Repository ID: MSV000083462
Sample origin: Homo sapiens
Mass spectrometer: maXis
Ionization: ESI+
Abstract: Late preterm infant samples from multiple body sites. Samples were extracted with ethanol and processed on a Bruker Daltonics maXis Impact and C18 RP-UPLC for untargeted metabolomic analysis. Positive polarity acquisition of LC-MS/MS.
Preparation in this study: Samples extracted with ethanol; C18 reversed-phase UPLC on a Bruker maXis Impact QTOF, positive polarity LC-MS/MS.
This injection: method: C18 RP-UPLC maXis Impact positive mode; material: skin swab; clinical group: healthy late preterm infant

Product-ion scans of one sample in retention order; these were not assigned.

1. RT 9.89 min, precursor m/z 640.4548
640.4516|100 337.1119|3

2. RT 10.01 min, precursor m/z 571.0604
571.0551|100 233.1147|5 232.1110|5 175.0735|5 174.0695|6

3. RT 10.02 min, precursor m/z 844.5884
844.5898|100 621.4299|4 563.3947|3 505.3369|2 447.2987|2 157.1250|2 117.0936|2 115.0756|2

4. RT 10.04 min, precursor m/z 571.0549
571.3944|60 571.0570|96 570.7205|100 570.3918|9 570.0535|8

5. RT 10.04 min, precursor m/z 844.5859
844.5911|100 679.4704|3 447.2953|2 337.1101|3

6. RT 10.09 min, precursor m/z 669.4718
669.4701|100 667.4095|13

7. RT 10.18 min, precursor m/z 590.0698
590.0701|100 563.3876|3 262.1312|3 203.0960|4 174.0739|4

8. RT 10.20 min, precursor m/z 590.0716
590.0684|100 505.3393|3 447.2975|3 307.1090|2 249.0733|3 232.1136|4 155.0802|2

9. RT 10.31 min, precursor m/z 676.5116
366.1447|26 365.1406|100 338.1171|7 337.1091|52 288.8820|16 286.8873|12 268.8789|6 175.1329|9

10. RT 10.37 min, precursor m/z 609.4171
609.4175|100 262.1396|2 261.1320|2 203.0944|3 174.0741|2

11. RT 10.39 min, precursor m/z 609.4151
609.4146|100 467.3134|2 233.1132|2 232.1146|3 174.0690|5 155.0815|2 117.0892|2 108.0858|2

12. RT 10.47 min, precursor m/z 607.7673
597.3190|50 447.2973|54 389.2549|80 380.2450|60 233.1082|51 232.1173|63 203.0916|100 174.0746|82 155.0789|65 117.0946|53

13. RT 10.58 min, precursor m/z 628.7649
628.7651|100 445.2804|2 389.2492|3 313.2065|2 286.8857|4

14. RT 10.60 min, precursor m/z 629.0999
629.0974|100 563.3793|2 505.3382|2 438.2945|2 286.8845|3 203.0954|2 175.1363|2 174.0720|2 157.1257|2 155.0807|2

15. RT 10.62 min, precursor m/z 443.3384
443.3374|100 441.3224|6 399.2357|14 389.1774|5

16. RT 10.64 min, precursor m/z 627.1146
625.0389|10 624.3882|11 624.0380|100 623.0309|11 409.2660|8 389.2565|10 331.2157|7 232.1138|7 203.0923|9 174.0738|10

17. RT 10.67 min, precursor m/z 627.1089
625.0425|16 624.3821|12 624.0394|100 623.0406|9 621.4193|8 563.3811|8 409.2704|10 389.2541|9 203.0950|11 174.0708|9

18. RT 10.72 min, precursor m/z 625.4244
623.0361|24 622.0334|100 558.0215|4 540.0103|12 477.9933|4

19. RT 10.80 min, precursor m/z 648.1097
648.1118|100 621.4229|7 505.3393|5 447.3028|5 438.2948|4 409.2705|7 389.2570|6 380.2545|4 338.1131|9 337.1093|55

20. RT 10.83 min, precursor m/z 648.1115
648.1107|100 621.4162|2 563.3874|3 447.2975|4 438.2888|3 409.2731|3 389.2504|2 380.2535|2 338.1075|4 337.1093|18

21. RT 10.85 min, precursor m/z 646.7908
621.4222|23 563.3824|17 553.3753|15 505.3369|14 496.3266|14 447.2954|22 438.2846|17 409.2690|20 389.2549|19 337.1088|100

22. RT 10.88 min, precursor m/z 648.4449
648.4440|100 621.4222|3 563.3807|2 505.3422|2 447.2960|3 438.2909|3 389.2624|2 337.1062|10 203.0932|2 117.0906|3

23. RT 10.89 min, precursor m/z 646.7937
621.4236|65 563.3856|63 505.3366|68 447.2977|50 438.2895|41 409.2708|68 389.2507|60 380.2503|54 337.1072|100 232.1174|39

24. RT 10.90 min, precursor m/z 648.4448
648.4452|100 621.4191|2 505.3399|3 496.3323|2 467.3114|2 447.3009|2 438.2949|2 409.2697|2 389.2537|2 337.1090|12

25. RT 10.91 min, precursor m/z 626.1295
624.0370|22 623.3771|3 623.0354|100 622.0331|12 559.0213|4 541.0123|11 540.0063|5 478.9922|3

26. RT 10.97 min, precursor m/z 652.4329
650.1138|5 649.7861|17 649.4462|32 649.1114|100 648.7788|84 648.4427|16 339.1129|6 338.1075|21 337.1064|98 204.0949|4

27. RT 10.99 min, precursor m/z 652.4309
650.0884|4 649.7761|10 649.4488|41 649.1160|64 648.7804|67 648.4478|9 447.2903|4 338.1130|14 337.1083|100 174.0739|6

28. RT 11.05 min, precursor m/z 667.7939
667.7896|100 447.2972|3 438.7891|3 409.2663|3 389.2473|3 175.1349|3 115.0704|3

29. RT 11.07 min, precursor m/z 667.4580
667.4569|100 621.4227|3 505.3362|4 467.3138|6 447.2982|4 438.7969|3 438.2941|6 409.2639|3 389.2533|4 117.0929|3

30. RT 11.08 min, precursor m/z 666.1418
663.4763|72 621.4175|54 563.3817|50 505.3338|49 496.3343|47 447.2974|90 409.2696|100 389.2568|53 351.2243|59 157.1063|53

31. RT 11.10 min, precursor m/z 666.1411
663.4622|75 621.4182|99 563.3792|62 496.8371|54 447.2928|91 438.2956|80 409.2673|100 389.2601|76 351.2293|48 175.1365|73

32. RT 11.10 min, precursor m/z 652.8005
621.4267|5 563.3817|4 338.1094|18 337.1064|100 233.1743|4 175.1348|7 157.1239|6 137.1078|5 117.0913|9 108.0866|16

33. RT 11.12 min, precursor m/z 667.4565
667.4567|100 563.3864|3 505.3386|4 467.3078|3 447.2931|4 438.2880|5 409.2684|5 389.2560|3 331.2118|3 117.0919|3

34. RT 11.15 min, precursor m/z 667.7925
667.7930|100 563.3818|2 505.3407|3 467.3083|2 447.2946|3 438.2911|3 409.2715|4 389.2534|2 380.2509|2 351.2280|2

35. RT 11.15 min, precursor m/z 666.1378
621.4205|67 563.3792|51 505.3391|78 496.3336|62 467.8152|66 467.3099|51 447.2936|100 438.2924|91 409.2676|66 389.2544|56

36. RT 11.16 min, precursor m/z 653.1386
505.3375|12 447.2976|12 389.2537|15 338.1112|22 337.1080|100 233.1777|12 166.1298|14 117.0926|18 108.0855|19 99.0798|11

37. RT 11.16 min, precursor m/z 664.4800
563.3796|46 525.3596|40 505.3379|64 496.3329|67 467.3099|63 447.2926|53 438.2922|70 409.2686|100 389.2528|64 380.2496|51

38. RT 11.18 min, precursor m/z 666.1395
621.4186|57 563.3782|66 505.3404|100 496.3386|41 467.3103|65 447.2961|77 438.2919|54 409.2686|91 389.2548|70 380.2507|49

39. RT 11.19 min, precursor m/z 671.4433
669.1260|8 668.7939|18 668.4600|61 668.1265|100 667.7932|85 667.4609|6

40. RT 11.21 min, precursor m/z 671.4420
669.1263|9 668.7964|19 668.4618|64 668.1278|100 667.7922|79 667.4617|7 286.8865|4

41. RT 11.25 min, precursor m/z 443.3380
443.3372|100 441.3312|7 399.2402|7 354.1785|7 353.6816|5 353.1861|9 352.6796|16

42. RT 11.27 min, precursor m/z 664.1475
621.4174|80 551.3271|63 505.3404|74 496.3328|75 467.3126|78 447.2888|80 438.7945|86 438.2914|100 409.2682|89 389.2500|80

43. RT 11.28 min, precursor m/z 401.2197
399.3137|100 354.1808|8 353.1853|8 352.6732|13 324.6554|11 248.0760|6 133.9751|6 116.9703|9

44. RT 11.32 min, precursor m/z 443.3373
443.3384|100 354.1775|9 353.6805|12 353.1867|8 352.6809|30 341.1921|5

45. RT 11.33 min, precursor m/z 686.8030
686.8038|100 679.4559|4 554.3851|3 525.3614|4 505.3390|4 467.3106|5 447.2950|3 438.7893|4 438.2889|6 337.1024|5

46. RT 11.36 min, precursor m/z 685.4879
679.4639|79 621.4254|57 505.3362|76 496.3331|66 447.2986|82 438.7927|61 438.2924|100 409.2719|85 389.2564|66 117.0919|77

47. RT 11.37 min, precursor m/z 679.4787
677.4115|15 496.3322|15 467.3126|17 447.2937|13 438.2887|23 389.2534|14 366.1459|28 365.1387|100 338.1096|12 337.1072|51

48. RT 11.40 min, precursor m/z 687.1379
687.1402|100 621.4211|3 563.3823|3 505.3366|3 496.3395|3 467.3072|5 447.2969|5 438.2913|4 409.2667|4 380.2467|4

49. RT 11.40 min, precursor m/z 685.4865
679.4689|78 621.4225|60 563.3834|69 505.3354|72 496.3333|65 467.3090|68 447.2957|71 438.2928|100 409.2712|68 380.2463|57

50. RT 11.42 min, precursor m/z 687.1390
687.1390|100 679.4661|4 621.4265|2 563.3813|2 505.3419|3 496.3350|3 467.3118|3 438.2909|4 409.2701|4 380.2502|3

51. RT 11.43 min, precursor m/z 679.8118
496.3327|18 467.3137|21 447.2985|19 438.2914|23 409.2687|28 389.2478|21 380.2466|19 366.1430|20 365.1396|100 337.1063|49

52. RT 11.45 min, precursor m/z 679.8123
496.3351|19 467.3124|22 447.2949|18 438.2889|22 409.2706|22 389.2536|14 380.2465|16 366.1418|19 365.1382|100 337.1078|54

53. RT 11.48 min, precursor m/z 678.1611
496.3341|17 467.3125|24 447.2954|20 438.2920|27 409.2675|19 389.2518|19 380.2437|15 365.1389|100 337.1060|38 313.1988|16

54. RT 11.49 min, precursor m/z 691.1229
688.4757|9 688.1396|31 687.8070|77 687.4747|100 687.1403|15 505.3321|3

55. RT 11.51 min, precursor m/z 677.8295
525.3542|20 496.3346|25 467.3067|17 438.2918|19 409.2669|23 389.2558|20 380.2486|20 366.1436|20 365.1380|100 337.1046|50

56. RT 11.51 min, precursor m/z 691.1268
688.8055|4 688.4795|10 688.1404|43 687.8076|78 687.4735|100 687.1371|15 621.4238|3 447.3069|3

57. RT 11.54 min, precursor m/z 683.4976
680.4700|55 679.4636|69 563.3770|85 505.3388|65 496.3320|69 467.3091|69 447.2936|95 438.2892|100 409.2712|76 380.2502|60

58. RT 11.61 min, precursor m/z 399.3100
399.3100|100 117.9607|7 116.9700|6 115.9678|11

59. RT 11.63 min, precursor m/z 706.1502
706.1528|100 505.3361|8 496.3338|5 467.3139|7 447.2918|6 438.2962|6 409.2645|6 367.1501|5 366.1422|7 365.1382|53

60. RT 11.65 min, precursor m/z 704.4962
496.3325|27 467.8113|22 467.3058|30 447.2928|18 438.2913|19 409.2669|21 389.2554|18 380.2517|15 366.1385|23 365.1377|100
